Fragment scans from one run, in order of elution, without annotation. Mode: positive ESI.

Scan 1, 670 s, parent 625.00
# Peak m/z,RA
98.962,78
100.076,67
124.088,41
201.047,83
279.094,100
301.077,30
399.308,57
443.335,82
487.362,58
531.387,32

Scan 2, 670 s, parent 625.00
# Peak m/z,RA
98.962,72
100.076,58
124.088,36
201.046,86
270.281,42
279.094,100
399.308,50
443.334,82
487.361,64
531.388,31

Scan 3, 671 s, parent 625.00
# Peak m/z,RA
98.962,81
100.076,64
124.088,43
201.047,93
270.279,75
279.095,100
399.307,49
443.334,84
487.362,59
531.388,39

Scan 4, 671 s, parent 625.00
# Peak m/z,RA
98.962,57
100.076,40
124.087,25
201.047,70
270.279,100
279.093,62
399.308,35
443.335,64
487.360,41
531.389,26

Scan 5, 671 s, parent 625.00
# Peak m/z,RA
98.962,32
100.076,24
124.088,17
201.046,38
270.280,100
279.094,39
376.321,18
399.308,19
443.334,33
487.361,26

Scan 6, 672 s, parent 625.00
# Peak m/z,RA
98.962,23
100.076,17
201.047,33
270.280,100
271.283,15
279.094,33
376.318,13
399.308,14
443.335,26
487.361,18

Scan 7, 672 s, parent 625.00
# Peak m/z,RA
98.962,18
100.076,13
201.047,25
270.280,100
271.283,17
279.094,25
376.318,11
399.308,13
443.335,20
487.360,14

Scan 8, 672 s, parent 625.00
# Peak m/z,RA
98.962,18
100.076,13
201.048,21
270.280,100
271.283,15
279.094,22
376.318,11
399.307,12
443.334,18
487.361,13

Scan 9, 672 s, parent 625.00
# Peak m/z,RA
98.962,18
100.076,15
124.088,10
201.047,22
270.280,100
271.284,17
279.095,23
399.309,11
443.334,20
487.362,12

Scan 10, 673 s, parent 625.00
# Peak m/z,RA
98.962,21
100.076,16
124.088,10
201.047,24
270.279,100
271.283,18
279.094,29
399.308,12
443.334,21
487.361,15

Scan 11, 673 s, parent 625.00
# Peak m/z,RA
98.962,26
100.076,23
201.047,28
270.280,100
271.284,16
279.094,30
385.179,16
399.309,18
443.334,26
487.361,17

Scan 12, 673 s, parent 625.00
# Peak m/z,RA
98.962,46
100.076,33
201.047,53
270.280,100
276.175,35
279.095,52
385.179,28
399.309,28
443.335,42
487.362,29

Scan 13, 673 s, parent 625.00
# Peak m/z,RA
98.962,70
100.076,61
201.046,95
270.279,100
276.175,73
279.094,100
385.179,50
399.307,50
443.334,78
487.362,59

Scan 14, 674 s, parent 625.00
# Peak m/z,RA
98.962,71
100.076,54
201.047,99
270.279,52
276.175,96
279.094,100
399.308,45
443.334,78
486.504,100
487.360,46

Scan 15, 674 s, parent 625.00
# Peak m/z,RA
98.962,51
100.076,39
201.047,57
276.175,69
279.094,61
385.179,39
399.306,30
443.335,49
486.504,100
487.362,34

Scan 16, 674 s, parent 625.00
# Peak m/z,RA
98.962,46
100.076,35
201.047,50
276.175,61
279.094,48
385.179,33
443.334,42
486.504,100
487.360,27
487.507,33

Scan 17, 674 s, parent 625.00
# Peak m/z,RA
98.961,43
100.076,36
201.047,59
276.175,62
279.094,60
385.178,40
443.335,49
486.503,100
487.360,32
512.504,45

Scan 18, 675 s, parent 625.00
# Peak m/z,RA
98.961,58
100.076,53
201.047,91
276.175,67
279.094,92
385.179,51
443.333,62
486.503,100
487.363,41
512.504,85

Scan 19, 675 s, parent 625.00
# Peak m/z,RA
98.962,68
100.075,58
201.047,91
276.175,65
279.094,97
385.179,58
443.333,67
486.503,70
487.360,47
512.504,100

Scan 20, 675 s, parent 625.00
# Peak m/z,RA
98.962,66
100.076,60
201.047,79
270.280,46
279.093,87
385.179,52
399.309,45
443.335,67
487.360,43
512.503,100

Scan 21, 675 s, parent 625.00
# Peak m/z,RA
98.961,77
100.076,66
201.046,93
270.280,77
279.094,100
385.178,62
399.307,49
443.334,77
487.361,56
512.504,97

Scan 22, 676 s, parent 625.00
# Peak m/z,RA
98.962,66
100.076,60
201.047,84
270.279,100
279.094,94
385.178,54
399.307,38
443.334,68
487.361,52
512.505,67

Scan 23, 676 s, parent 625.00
# Peak m/z,RA
98.962,62
100.076,54
158.154,36
201.046,77
270.279,100
279.094,79
385.179,48
399.308,40
443.333,59
512.504,38

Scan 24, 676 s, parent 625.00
# Peak m/z,RA
98.962,56
100.076,48
124.088,33
201.047,75
270.280,100
279.094,79
385.180,45
399.308,33
443.334,61
487.361,39

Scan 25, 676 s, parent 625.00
# Peak m/z,RA
98.961,59
100.076,52
124.087,35
201.047,84
270.279,100
279.094,91
385.179,38
399.309,39
443.334,68
487.361,41

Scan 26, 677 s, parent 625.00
# Peak m/z,RA
98.962,77
100.076,67
124.088,43
201.047,94
270.280,100
279.094,100
385.180,57
399.310,49
443.335,93
487.362,50

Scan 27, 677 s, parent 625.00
# Peak m/z,RA
98.962,65
100.076,63
124.088,40
201.047,93
270.280,69
279.094,100
376.318,57
399.310,40
443.334,62
487.362,41

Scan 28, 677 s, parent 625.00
# Peak m/z,RA
98.962,68
100.076,56
124.088,38
201.048,93
270.280,51
279.094,100
376.319,91
399.307,44
443.335,77
487.362,46

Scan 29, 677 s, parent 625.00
# Peak m/z,RA
98.962,64
100.076,46
124.087,31
201.046,74
270.280,35
279.094,83
376.319,100
399.307,37
443.335,64
487.363,43

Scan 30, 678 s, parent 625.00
# Peak m/z,RA
98.962,47
100.076,44
124.088,26
201.046,65
279.094,68
376.318,100
399.309,29
427.246,27
443.335,52
487.360,29

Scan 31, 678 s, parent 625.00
# Peak m/z,RA
98.962,56
100.076,48
124.087,32
201.047,79
279.094,75
376.318,100
399.309,32
427.246,49
443.332,46
487.360,33

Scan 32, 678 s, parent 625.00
# Peak m/z,RA
98.962,56
100.076,53
201.047,69
279.094,88
301.141,47
376.319,100
399.309,35
427.245,67
443.333,60
487.360,41

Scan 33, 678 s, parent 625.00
# Peak m/z,RA
98.962,59
100.076,54
124.088,34
201.047,80
279.093,82
301.142,60
376.319,85
427.245,100
443.334,56
487.362,42

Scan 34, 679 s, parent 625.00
# Peak m/z,RA
98.962,64
100.076,60
124.087,40
201.047,88
279.094,88
301.141,74
376.317,44
399.308,39
427.246,100
443.335,61

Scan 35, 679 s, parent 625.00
# Peak m/z,RA
98.962,62
100.076,55
124.087,38
201.046,79
279.094,93
301.142,68
399.310,38
427.246,100
443.335,61
487.359,33

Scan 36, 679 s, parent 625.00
# Peak m/z,RA
98.962,60
100.076,55
124.087,30
201.047,75
279.095,100
301.141,52
399.308,30
427.246,78
443.334,55
487.361,33

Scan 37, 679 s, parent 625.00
# Peak m/z,RA
98.962,48
100.076,53
124.088,32
201.047,85
279.094,100
301.142,32
399.310,34
427.245,51
443.334,52
487.360,36

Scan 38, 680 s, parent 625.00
# Peak m/z,RA
98.962,58
100.076,53
124.087,36
201.047,92
279.094,100
369.297,45
376.319,36
399.307,35
443.335,53
487.360,40

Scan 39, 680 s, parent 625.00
# Peak m/z,RA
98.961,70
100.076,69
124.088,42
201.046,88
279.093,100
369.298,91
376.319,81
399.310,43
443.334,72
487.360,47

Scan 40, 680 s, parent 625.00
# Peak m/z,RA
98.961,54
100.076,52
201.047,68
279.094,76
369.297,100
376.318,96
413.324,43
443.335,54
487.361,43
617.405,43

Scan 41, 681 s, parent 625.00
# Peak m/z,RA
98.962,39
100.076,32
201.047,58
279.093,57
369.298,86
376.319,100
413.323,48
443.335,37
487.359,24
617.403,25

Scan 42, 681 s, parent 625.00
# Peak m/z,RA
98.962,31
100.076,31
201.047,44
279.094,50
369.298,94
376.319,100
413.323,65
443.335,31
457.351,27
617.404,22

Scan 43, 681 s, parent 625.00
# Peak m/z,RA
98.962,36
100.076,28
201.047,47
279.094,50
284.296,28
369.298,100
376.318,98
413.323,94
443.333,30
457.350,50

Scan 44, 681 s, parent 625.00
# Peak m/z,RA
98.962,26
201.047,35
279.094,42
284.295,25
369.298,94
376.318,74
413.324,100
443.334,25
457.350,57
501.375,27

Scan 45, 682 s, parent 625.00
# Peak m/z,RA
98.962,22
201.047,29
279.094,31
284.295,23
369.297,67
376.318,46
413.323,100
414.329,21
457.350,67
501.377,34

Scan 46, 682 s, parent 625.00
# Peak m/z,RA
201.047,24
279.093,24
284.296,23
369.297,59
376.319,29
413.323,100
414.327,20
457.350,76
501.376,37
545.403,22

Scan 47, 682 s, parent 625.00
# Peak m/z,RA
201.047,25
279.094,26
284.296,23
369.298,60
413.324,100
457.350,96
458.354,21
501.376,46
545.402,30
589.430,22

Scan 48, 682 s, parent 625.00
# Peak m/z,RA
201.047,24
279.094,25
284.295,21
369.298,48
413.323,94
457.350,100
458.354,21
501.376,53
545.403,32
589.429,23

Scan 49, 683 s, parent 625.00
# Peak m/z,RA
201.046,21
279.094,22
369.298,43
413.324,87
414.327,18
457.351,100
458.355,22
501.377,55
545.403,31
589.429,20

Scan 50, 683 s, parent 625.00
# Peak m/z,RA
201.047,22
279.095,24
369.297,35
413.324,81
414.327,17
457.350,100
458.353,22
501.376,61
545.402,36
589.429,23

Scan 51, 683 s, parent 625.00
# Peak m/z,RA
201.047,23
279.095,24
369.297,38
413.324,79
414.328,16
457.350,100
458.354,19
501.376,61
545.402,34
589.430,22

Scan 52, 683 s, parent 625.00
# Peak m/z,RA
201.046,21
279.095,27
369.297,38
413.323,82
414.327,16
457.350,100
458.353,23
501.376,62
545.401,35
589.428,23

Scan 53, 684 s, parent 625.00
# Peak m/z,RA
201.047,24
279.095,26
369.298,36
413.324,73
457.350,100
458.353,24
501.375,60
502.380,15
545.402,32
589.429,20

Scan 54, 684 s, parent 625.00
# Peak m/z,RA
100.076,17
201.046,26
279.095,31
369.298,45
413.324,76
457.350,100
458.353,21
501.376,59
545.403,32
589.430,22

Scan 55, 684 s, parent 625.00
# Peak m/z,RA
98.961,18
201.046,25
279.095,31
369.298,52
413.324,81
457.350,100
458.355,22
501.376,61
545.402,31
589.429,18

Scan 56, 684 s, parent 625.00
# Peak m/z,RA
201.046,31
279.095,31
369.298,60
413.324,86
439.267,22
457.350,100
458.353,23
501.376,60
545.402,34
589.429,22

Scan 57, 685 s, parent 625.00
# Peak m/z,RA
201.046,26
279.095,30
369.298,60
413.323,89
414.327,20
439.266,30
457.349,100
458.354,21
501.376,59
545.403,35

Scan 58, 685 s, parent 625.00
# Peak m/z,RA
201.047,24
279.095,29
369.298,59
413.324,97
439.267,43
457.350,100
458.353,21
501.377,60
545.402,30
589.428,21

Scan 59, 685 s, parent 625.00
# Peak m/z,RA
201.047,24
279.094,24
369.298,55
413.324,91
439.266,56
457.350,100
458.353,23
501.376,59
545.402,33
589.429,24

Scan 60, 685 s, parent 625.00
# Peak m/z,RA
201.047,21
279.094,22
369.298,46
413.324,91
439.267,67
457.350,100
458.354,24
501.376,60
545.403,33
589.428,23

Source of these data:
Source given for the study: cover crops
Study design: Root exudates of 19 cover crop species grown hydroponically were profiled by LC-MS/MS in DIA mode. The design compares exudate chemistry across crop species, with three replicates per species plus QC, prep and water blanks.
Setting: hydroponic
Method: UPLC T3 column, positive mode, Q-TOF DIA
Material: root exudate
Project: CoverCrop RootExudates LCMS/MS DIA
MassIVE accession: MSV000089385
